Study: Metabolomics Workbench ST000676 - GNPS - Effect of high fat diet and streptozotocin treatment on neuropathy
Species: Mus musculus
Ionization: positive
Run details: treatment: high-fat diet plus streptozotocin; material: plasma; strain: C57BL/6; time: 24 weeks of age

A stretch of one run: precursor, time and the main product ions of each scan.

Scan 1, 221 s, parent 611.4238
major (10-100%) | 219.1734 / 611.4266
minor (0-10%) | 59.0649 / 221.0874 / 355.0743 / 356.0701 / 369.3489 / 413.2734 / 594.3964 / 594.4283

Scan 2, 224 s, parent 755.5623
major (10-100%) | 462.2678 / 480.2779 / 498.2872 / 738.5354 / 755.5586
minor (0-10%) | 126.0209 / 337.2494 / 355.2624 / 720.5238

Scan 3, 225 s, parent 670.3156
major (10-100%) | 597.2204 / 653.2841 / 670.3133
minor (0-10%) | 541.1605 / 653.3561 / 653.3800

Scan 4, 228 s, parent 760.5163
major (10-100%) | 502.2602 / 520.2722 / 760.5150
minor (0-10%) | 148.0014 / 184.0716 / 370.3065 / 484.2503 / 631.3087 / 687.3947 / 742.5175

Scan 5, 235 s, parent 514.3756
major (10-100%) | 331.3022 / 359.2956 / 409.3310 / 413.2643 / 479.3622 / 497.3497 / 514.3783
minor (0-10%) | 377.3031 / 381.3631 / 391.3096

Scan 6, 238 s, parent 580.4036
major (10-100%) | 119.0842 / 184.0720 / 301.1407 / 302.1438 / 563.3735
minor (0-10%) | 413.2841 / 427.2823 / 429.2987 / 443.2844

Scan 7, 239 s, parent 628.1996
major (10-100%) | 223.0626 / 267.0001 / 281.0510 / 341.0176 / 355.0687 / 371.1021 / 429.0902 / 445.1220 / 628.1959
minor (0-10%) | 593.1559

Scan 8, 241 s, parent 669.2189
major (10-100%) | 59.0615 / 219.1724 / 279.0919 / 596.3679 / 616.1693 / 652.3641 / 669.2200
minor (0-10%) | 413.2559 / 413.2783 / 596.3467

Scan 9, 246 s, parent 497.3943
major (10-100%) | 59.0628 / 497.3955
minor (0-10%) | 184.0694 / 377.1364 / 392.3166 / 415.2743 / 420.3672 / 453.2510 / 479.3558 / 480.3814

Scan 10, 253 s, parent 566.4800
major (10-100%) | 88.1124 / 369.3523 / 566.4793
minor (0-10%) | 175.1501 / 287.2809 / 415.2851 / 419.3495 / 479.3758

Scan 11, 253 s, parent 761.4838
major (10-100%) | 219.1734 / 744.4526 / 761.4916
minor (0-10%) | 179.1044 / 184.0717 / 194.1194 / 550.5226 / 614.1972 / 632.3493 / 701.3859

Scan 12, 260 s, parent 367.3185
major (10-100%) | 88.1120 / 89.1148 / 367.3186
minor (0-10%) | 280.0979 / 322.3120

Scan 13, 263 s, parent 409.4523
major (10-100%) | 149.0224 / 150.0256 / 392.2870 / 409.4522
minor (0-10%) | 71.0856 / 167.0333 / 168.0347 / 262.1535 / 279.1604 / 280.1636

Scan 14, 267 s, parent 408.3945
major (10-100%) | 149.0226 / 167.0331 / 279.1589 / 391.2852
minor (0-10%) | 71.0865 / 113.1319 / 261.1483

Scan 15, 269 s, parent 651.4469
major (10-100%) | 198.0863 / 219.1729 / 416.2543 / 651.4514
minor (0-10%) | 130.0200 / 261.1076 / 578.2570 / 634.2965 / 634.3994 / 634.4383

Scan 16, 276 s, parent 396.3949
major (10-100%) | 59.0620 / 396.3924
minor (0-10%) | 118.0844 / 118.1214 / 295.1908 / 351.3532 / 355.2177 / 361.3403 / 379.3554 / 379.3766

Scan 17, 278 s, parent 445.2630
major (10-100%) | 167.0675 / 179.0007 / 247.0651 / 427.2507 / 427.3545
minor (0-10%) | 164.9809 / 191.1055 / 205.1234 / 428.3666 / 428.3911

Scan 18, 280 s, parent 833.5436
major (10-100%) | 417.1593 / 592.2657 / 833.5478
minor (0-10%) | 219.1736 / 524.2778 / 648.3271 / 704.3906 / 760.4514 / 798.5210 / 816.5168

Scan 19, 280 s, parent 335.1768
major (10-100%) | 243.1716 / 271.2050 / 279.1153 / 335.1780
minor (0-10%) | 149.0205 / 159.0745 / 215.1402 / 223.0511 / 256.9633 / 277.1277

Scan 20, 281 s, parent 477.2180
major (10-100%) | 215.1419 / 223.0518 / 271.2065 / 279.1140 / 305.0339 / 335.1779 / 361.0974 / 417.1595
minor (0-10%) | 243.1734 / 477.2207

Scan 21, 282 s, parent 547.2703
major (10-100%) | 59.0627 / 547.2734
minor (0-10%) | 177.1068 / 184.0721 / 292.2394 / 484.9362 / 489.2396 / 529.3389 / 530.3564 / 530.4050

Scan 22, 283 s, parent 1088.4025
major (10-100%) | 467.2434 / 468.2452 / 616.1765 / 643.3017 / 1088.4020
minor (0-10%) | 468.2643 / 644.2790 / 644.3036 / 1026.5620

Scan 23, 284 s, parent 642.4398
major (10-100%) | 513.1991 / 569.2602 / 625.3242
minor (0-10%) | 457.1354 / 511.1906 / 512.1958 / 568.2581 / 624.3209 / 642.4418

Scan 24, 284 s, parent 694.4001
major (10-100%) | 74.0976 / 579.5354 / 694.4016
minor (0-10%) | 621.3085 / 621.3367

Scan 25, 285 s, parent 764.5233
major (10-100%) | 509.1848 / 565.2448 / 621.3124 / 663.3213 / 764.5173
minor (0-10%) | 143.1540 / 306.2802 / 335.1795 / 579.5365 / 704.3098

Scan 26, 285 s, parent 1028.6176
major (10-100%) | 621.3120 / 638.3401 / 1028.6155
minor (0-10%) | 391.2852 / 407.3506 / 408.3530 / 509.1861 / 565.2454

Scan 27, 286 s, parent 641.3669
major (10-100%) | 511.1926 / 512.1953 / 568.2592 / 624.3207
minor (0-10%) | 337.1835 / 455.1274 / 456.1325 / 510.1890 / 567.2554 / 623.3171

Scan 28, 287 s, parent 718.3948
major (10-100%) | 97.0759 / 98.0763 / 184.0721 / 414.3020 / 616.1582 / 616.1835 / 617.1932 / 621.3057 / 654.5412 / 701.5334

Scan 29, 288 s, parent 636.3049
major (10-100%) | 601.4690 / 619.2963 / 619.4835 / 621.3142
minor (0-10%) | 337.1553 / 509.1651 / 509.1859 / 565.2584 / 589.3060 / 619.4401

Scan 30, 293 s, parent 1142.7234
major (10-100%) | 487.3802 / 621.3102 / 638.3400 / 1125.6992 / 1142.7245
minor (0-10%) | 565.2512 / 1107.6812

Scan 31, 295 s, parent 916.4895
major (10-100%) | 621.3127 / 638.3368
minor (0-10%) | 279.1589 / 509.1884 / 565.2485

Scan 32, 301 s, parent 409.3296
major (10-100%) | 149.0222 / 150.0259 / 167.0332 / 280.1606 / 392.2884 / 409.3334
minor (0-10%) | 71.0860 / 165.0892 / 168.0356 / 177.0903

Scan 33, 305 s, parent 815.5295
major (10-100%) | 219.1742 / 413.2638 / 815.5382
minor (0-10%) | 184.0728 / 658.3818 / 686.3594 / 686.3892 / 697.5319 / 797.6025 / 798.5161

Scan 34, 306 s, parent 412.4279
major (10-100%) | 59.0630 / 395.3794 / 395.3994 / 412.4252
minor (0-10%) | 88.1082 / 297.2790 / 301.1474 / 359.3874 / 363.3246 / 395.1109

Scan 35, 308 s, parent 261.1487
major (10-100%) | 98.9765 / 99.9778 / 141.0032 / 158.9961 / 159.0380 / 159.9996 / 160.0372 / 200.9727 / 219.0684 / 244.2280

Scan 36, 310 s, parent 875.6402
major (10-100%) | 413.2668 / 858.4871
minor (0-10%) | 485.3634 / 630.4512 / 697.5178 / 697.5481 / 771.4540 / 802.4300 / 813.4089 / 815.4863

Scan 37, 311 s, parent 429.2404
major (10-100%) | 165.0891 / 429.2417
minor (0-10%) | 59.0623 / 153.0873 / 205.1293 / 233.1556 / 383.3431 / 385.0154 / 401.3559 / 412.3317

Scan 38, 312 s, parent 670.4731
major (10-100%) | 119.0854 / 385.2946 / 501.3530 / 519.3703 / 653.4565 / 670.4781
minor (0-10%) | 135.0797 / 239.2390 / 367.2842 / 629.3048

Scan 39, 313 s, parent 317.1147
major (10-100%) | 256.9618 / 317.1161
minor (0-10%) | 59.0617 / 88.1137 / 128.9494 / 210.9909 / 254.9910 / 257.2407 / 282.1381

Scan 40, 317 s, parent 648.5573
major (10-100%) | 355.2656 / 373.2713 / 391.2835 / 631.5316 / 648.5591
minor (0-10%) | 213.1712 / 319.2528 / 337.2504 / 509.3203 / 613.5005

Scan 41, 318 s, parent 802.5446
major (10-100%) | 184.0725 / 784.5850 / 802.5453
minor (0-10%) | 701.5759 / 723.5425 / 740.4960 / 740.5289 / 743.4568

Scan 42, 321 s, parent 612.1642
major (10-100%) | 207.0345 / 223.0611 / 281.0529 / 297.0826 / 355.0703 / 595.1403 / 612.1663
minor (0-10%) | 267.0008 / 299.0587 / 373.0851

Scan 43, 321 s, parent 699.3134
major (10-100%) | 301.1336 / 522.1644 / 579.5580 / 595.1791 / 601.5247 / 639.1642 / 657.1846 / 682.3924
minor (0-10%) | 522.1345 / 638.1626

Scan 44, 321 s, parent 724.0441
major (10-100%) | 540.4765 / 541.4752 / 664.4714 / 665.4745
minor (0-10%) | 146.9805 / 501.4864 / 722.2279 / 724.0491

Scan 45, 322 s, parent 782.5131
major (10-100%) | 184.0714 / 217.1586 / 219.1750 / 260.1658 / 346.1759 / 564.3492 / 665.4792 / 724.5560
minor (0-10%) | 541.4922 / 764.5720

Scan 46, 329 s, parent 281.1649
major (10-100%) | 149.0226 / 150.0254 / 151.0274 / 207.0901 / 281.1644
minor (0-10%) | 121.0281 / 123.0306 / 205.0862 / 206.0894

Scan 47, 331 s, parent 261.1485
major (10-100%) | 98.9732 / 99.9797 / 158.9941 / 159.0279 / 160.0012 / 160.0066 / 160.0342 / 184.0939 / 201.0694 / 202.0640

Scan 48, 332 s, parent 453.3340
major (10-100%) | 187.0370 / 453.3384
minor (0-10%) | 352.3507 / 375.3299 / 411.3416 / 417.3608 / 435.3555 / 435.3818 / 435.4103 / 436.3868

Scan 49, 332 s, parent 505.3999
major (10-100%) | 59.0617 / 505.3954
minor (0-10%) | 167.0693 / 403.3486 / 427.3595 / 445.3666 / 457.3628 / 470.3837 / 487.3665 / 487.3890

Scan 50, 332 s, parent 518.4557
major (10-100%) | 88.1127 / 431.3461 / 518.4564
minor (0-10%) | 128.1322 / 167.0734 / 364.1729 / 367.3486 / 385.3350 / 501.3982

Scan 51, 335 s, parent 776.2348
major (10-100%) | 281.0510 / 355.0692 / 371.0999 / 429.0872 / 445.1206 / 503.1068 / 593.4543 / 717.4418 / 741.1967 / 776.2363

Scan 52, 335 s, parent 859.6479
major (10-100%) | 413.2653 / 469.3624
minor (0-10%) | 469.3216 / 718.4237 / 777.5258 / 801.6292

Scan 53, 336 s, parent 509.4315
major (10-100%) | 59.0619 / 451.3742 / 509.4326
minor (0-10%) | 165.0862 / 265.1754 / 279.1901 / 293.2140 / 321.2354 / 391.3192 / 409.3321

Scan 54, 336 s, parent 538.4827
major (10-100%) | 88.1122 / 409.3289 / 451.3767 / 538.4826
minor (0-10%) | 293.2141 / 307.2235 / 373.3125 / 391.3188 / 480.2559 / 480.2734

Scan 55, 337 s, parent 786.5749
major (10-100%) | 313.2745 / 337.2724 / 575.5011 / 786.5751
minor (0-10%) | 184.0726 / 339.2869 / 593.5206 / 645.4808 / 645.5145 / 769.5447

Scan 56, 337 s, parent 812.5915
major (10-100%) | 184.0729 / 754.5383 / 812.5820
minor (0-10%) | 752.5225 / 804.5446 / 804.5983

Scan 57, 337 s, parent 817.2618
major (10-100%) | 179.1061 / 184.0716 / 219.1738 / 470.2303 / 688.3973 / 730.5404 / 800.5293 / 805.5635 / 806.5671 / 817.2715

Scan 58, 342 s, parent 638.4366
major (10-100%) | 88.1123 / 509.1876 / 565.2518 / 621.3129 / 638.4306
minor (0-10%) | 223.0527 / 271.2049 / 279.1117 / 335.1752 / 453.1200

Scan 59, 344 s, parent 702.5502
major (10-100%) | 184.0730 / 684.5472 / 702.5550
minor (0-10%) | 250.2535 / 307.2437 / 444.3042 / 462.3016 / 504.4708 / 504.4994 / 522.4920

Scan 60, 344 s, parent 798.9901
major (10-100%) | 184.0743 / 219.1782 / 391.2832 / 496.3399 / 757.5355 / 778.5436
minor (0-10%) | 167.0557 / 185.0772 / 392.2973 / 780.5475

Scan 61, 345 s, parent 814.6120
major (10-100%) | 184.0729 / 756.5558 / 814.6057

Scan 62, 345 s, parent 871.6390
major (10-100%) | 88.0771 / 88.1127 / 184.0743 / 756.5473 / 757.5576 / 784.5821 / 802.5257 / 812.4567
minor (0-10%) | 782.5630 / 812.5182

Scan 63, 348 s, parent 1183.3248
major (10-100%) | 756.5571 / 757.5613 / 778.5396 / 779.5372 / 780.5551 / 802.5359 / 830.5674 / 852.5515 / 853.5558 / 1183.3247

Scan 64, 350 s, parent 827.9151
major (10-100%) | 184.0727 / 644.4762 / 645.4884 / 768.4708 / 769.4791 / 802.5411 / 803.5482 / 806.5737 / 807.5763 / 809.5891

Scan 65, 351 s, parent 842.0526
major (10-100%) | 184.0725 / 782.5607 / 783.5726 / 784.5752 / 830.5720 / 831.5779 / 842.0467
minor (0-10%) | 670.4815 / 829.5378 / 829.5794

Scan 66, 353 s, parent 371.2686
major (10-100%) | 129.0530 / 136.9361 / 162.9434 / 222.0207 / 252.1486 / 264.2687 / 362.2562
minor (0-10%) | 81.0673 / 135.9247 / 259.1913

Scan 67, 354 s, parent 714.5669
major (10-100%) | 184.0725 / 573.4867 / 666.4837 / 703.5720
minor (0-10%) | 542.4865 / 667.4922 / 704.5813

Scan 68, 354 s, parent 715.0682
major (10-100%) | 184.0730 / 543.4918 / 666.4795 / 667.4819 / 703.5746 / 704.5808 / 715.0628
minor (0-10%) | 542.4832 / 542.5073 / 573.4849

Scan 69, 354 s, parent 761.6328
major (10-100%) | 184.0722 / 703.5763

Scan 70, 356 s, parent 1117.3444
major (10-100%) | 703.5753 / 725.5583 / 726.5624 / 727.5691 / 828.5469 / 1117.3461
minor (0-10%) | 184.0719 / 804.5597 / 805.5592 / 828.5862

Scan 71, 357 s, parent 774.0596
major (10-100%) | 184.0720 / 744.5554 / 746.5587 / 756.5381 / 756.5660 / 757.5629 / 766.5226 / 766.5470 / 768.5555 / 769.5411

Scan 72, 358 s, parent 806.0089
major (10-100%) | 184.0725
minor (0-10%) | 124.9990 / 622.4846 / 746.4849 / 747.4852 / 782.5714 / 783.5756 / 803.9947

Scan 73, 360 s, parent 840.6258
major (10-100%) | 184.0724 / 782.5712
minor (0-10%) | 657.4854 / 781.4816

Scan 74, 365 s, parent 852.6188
major (10-100%) | 184.0725 / 794.5684 / 807.5630 / 852.6141
minor (0-10%) | 806.5621 / 807.5901 / 808.5685 / 808.6058 / 826.0485 / 832.5781

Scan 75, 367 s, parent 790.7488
major (10-100%) | 184.0731 / 369.3509 / 404.3877 / 649.5213 / 732.5587
minor (0-10%) | 386.3748 / 757.5562 / 790.7482

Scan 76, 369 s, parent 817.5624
major (10-100%) | 184.0724 / 645.4877 / 769.4794 / 806.5719 / 807.5751
minor (0-10%) | 770.4865 / 808.5797 / 809.5833 / 810.5883

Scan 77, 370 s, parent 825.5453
major (10-100%) | 478.3301 / 550.3298 / 825.5467
minor (0-10%) | 184.0730 / 623.5073 / 661.4265 / 697.4248 / 785.4560 / 806.5712 / 807.5742

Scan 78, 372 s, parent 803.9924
major (10-100%) | 184.0724 / 621.4869 / 745.4776 / 758.5715 / 782.5724 / 783.5741 / 784.5784
minor (0-10%) | 146.9812 / 185.0760 / 599.5042

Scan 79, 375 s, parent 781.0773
major (10-100%) | 184.0723 / 575.5058 / 597.4832 / 598.4907 / 721.4803 / 722.4816 / 758.5722 / 759.5739 / 760.5784 / 761.5826

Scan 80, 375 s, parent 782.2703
major (10-100%) | 124.9989 / 184.0719 / 496.3410 / 780.0787
minor (0-10%) | 86.0966 / 184.8562 / 184.9604 / 185.0647 / 185.1672 / 526.3306

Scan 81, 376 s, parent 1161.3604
major (10-100%) | 758.5711 / 759.5756 / 780.5532 / 781.5576 / 782.5720 / 783.5754
minor (0-10%) | 184.0722 / 804.5576 / 805.5579 / 1161.3438

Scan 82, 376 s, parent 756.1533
major (10-100%) | 184.0712
minor (0-10%) | 124.9974 / 185.0753 / 186.0817 / 615.5406

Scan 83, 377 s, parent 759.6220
major (10-100%) | 124.9989 / 184.0718 / 185.0739 / 757.1544
minor (0-10%) | 86.0967 / 184.8564 / 184.9611 / 496.3401 / 497.3432 / 576.5080

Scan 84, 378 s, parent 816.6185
major (10-100%) | 184.0726 / 758.5723 / 816.6204

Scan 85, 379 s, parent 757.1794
major (10-100%) | 184.0722
minor (0-10%) | 185.0704 / 186.0749 / 496.3282 / 616.5525 / 755.1013

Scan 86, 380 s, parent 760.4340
major (10-100%) | 184.0724 / 185.0755 / 186.0770 / 758.1509
minor (0-10%) | 86.0968 / 124.9992

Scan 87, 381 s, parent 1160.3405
major (10-100%) | 184.0710 / 721.4669 / 758.5754 / 780.5230 / 780.5594 / 781.5659 / 782.5671 / 804.5452 / 804.5703 / 1160.3395

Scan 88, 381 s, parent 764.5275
major (10-100%) | 579.5366 / 623.5062 / 764.5303

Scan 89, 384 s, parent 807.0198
major (10-100%) | 184.0730 / 601.5228 / 623.5031 / 624.5057 / 747.4958 / 748.5019 / 784.5932
minor (0-10%) | 146.9813 / 785.5923 / 786.5939

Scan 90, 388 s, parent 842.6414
major (10-100%) | 184.0728 / 784.5879 / 842.6343
minor (0-10%) | 783.4966

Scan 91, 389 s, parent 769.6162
major (10-100%) | 579.5366 / 580.5386 / 752.5549

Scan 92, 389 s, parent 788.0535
major (10-100%) | 184.0727 / 185.0760 / 186.0771 / 785.5934
minor (0-10%) | 187.0804 / 772.5888 / 773.5953 / 774.5923 / 784.5901 / 785.0908

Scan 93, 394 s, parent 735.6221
major (10-100%) | 184.0721 / 185.0746 / 733.2310
minor (0-10%) | 86.0971 / 124.9986 / 479.3332 / 496.3381 / 497.3438

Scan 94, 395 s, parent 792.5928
major (10-100%) | 184.0730 / 734.5731 / 792.5936
minor (0-10%) | 651.5363

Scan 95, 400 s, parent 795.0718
major (10-100%) | 184.0726
minor (0-10%) | 124.9989 / 185.0761 / 579.5378 / 760.5853 / 761.5901

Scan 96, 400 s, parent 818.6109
major (10-100%) | 184.0730 / 760.5872 / 818.6143

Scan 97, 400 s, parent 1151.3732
major (10-100%) | 760.5872 / 782.5724 / 783.5761 / 1151.3625
minor (0-10%) | 184.0730 / 599.5023 / 723.4964 / 761.5919

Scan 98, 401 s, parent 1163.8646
major (10-100%) | 760.5877 / 782.5656 / 783.5770 / 784.5853 / 1163.8655
minor (0-10%) | 723.4967 / 724.4932 / 761.6072 / 785.5809 / 807.5891

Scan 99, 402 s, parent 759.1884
major (10-100%) | 184.0727 / 185.0759
minor (0-10%) | 124.9990 / 186.0769

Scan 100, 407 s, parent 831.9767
major (10-100%) | 184.0730 / 649.5155 / 773.5114 / 810.6028 / 811.6097 / 812.6105
minor (0-10%) | 185.0759 / 649.5411 / 786.5903 / 808.5964

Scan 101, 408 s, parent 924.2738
major (10-100%) | 355.0701 / 371.1046 / 429.0900 / 445.1218 / 889.2401 / 924.2770
minor (0-10%) | 281.0512 / 341.0191 / 835.6031 / 837.6192

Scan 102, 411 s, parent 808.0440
major (10-100%) | 184.0730 / 786.6033 / 787.6097 / 788.6096
minor (0-10%) | 185.0772 / 625.5168 / 749.5150

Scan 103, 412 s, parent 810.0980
major (10-100%) | 184.0725 / 808.0212
minor (0-10%) | 86.0969 / 124.9997 / 184.9612 / 185.1678 / 506.3619 / 524.3739 / 526.3317 / 808.5862

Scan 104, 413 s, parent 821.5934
major (10-100%) | 184.0732 / 773.5154 / 810.6047
minor (0-10%) | 649.5209 / 811.6094 / 812.6091 / 813.6102 / 814.6430

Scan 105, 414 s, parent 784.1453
major (10-100%) | 184.0727
minor (0-10%) | 124.9994 / 185.0753

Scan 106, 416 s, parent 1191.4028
major (10-100%) | 786.6035 / 787.6016 / 808.5831 / 809.5836 / 810.5997 / 1191.3955
minor (0-10%) | 184.0724 / 749.5160 / 788.6096 / 811.6055

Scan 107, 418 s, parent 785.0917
major (10-100%) | 184.0730 / 185.0767 / 760.5836 / 782.5745 / 783.5712
minor (0-10%) | 124.9992 / 761.5870

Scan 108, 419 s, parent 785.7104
major (10-100%) | 184.0723
minor (0-10%) | 185.0770 / 627.5319 / 774.6058 / 783.0674

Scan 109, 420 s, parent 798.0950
major (10-100%) | 184.0732 / 608.5785 / 609.5783 / 786.6049 / 787.6122 / 798.0867
minor (0-10%) | 185.0761 / 625.5171 / 739.5045 / 749.5062

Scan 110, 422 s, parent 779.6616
major (10-100%) | 184.0713 / 594.5519 / 603.5239 / 607.5685 / 638.5582 / 721.5939 / 746.5751 / 762.6146
minor (0-10%) | 603.5606 / 744.6297

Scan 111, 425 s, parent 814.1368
major (10-100%) | 184.0729 / 185.0760
minor (0-10%) | 86.0973 / 124.9997 / 186.0771 / 811.0269 / 812.0236

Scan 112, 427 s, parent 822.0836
major (10-100%) | 184.0733 / 763.6089 / 812.6232 / 813.6246 / 814.6304
minor (0-10%) | 185.0764 / 762.6006 / 763.5269 / 764.6107 / 822.0937

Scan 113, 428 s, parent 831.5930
major (10-100%) | 184.0715 / 773.6286 / 831.5945
minor (0-10%) | 528.3508 / 772.6287 / 812.6105 / 813.6230 / 820.6063 / 824.6128 / 824.6409

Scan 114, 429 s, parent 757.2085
major (10-100%) | 184.0741 / 370.3569 / 429.3797
minor (0-10%) | 185.0810 / 318.2075 / 369.3471

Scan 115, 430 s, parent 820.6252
major (10-100%) | 184.0731 / 762.6044 / 820.6297

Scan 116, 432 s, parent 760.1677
major (10-100%) | 184.0734
minor (0-10%) | 124.9994 / 185.0762 / 742.6379

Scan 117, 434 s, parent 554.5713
major (10-100%) | 264.2687 / 265.2719 / 266.2756 / 518.5231 / 536.5324
minor (0-10%) | 253.2712 / 282.2780 / 283.2837 / 284.2867 / 534.5253

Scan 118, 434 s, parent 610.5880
major (10-100%) | 59.0622 / 369.3494 / 610.5899
minor (0-10%) | 243.2119 / 264.2729 / 355.0639 / 534.5298 / 575.4693 / 575.4983 / 592.5667
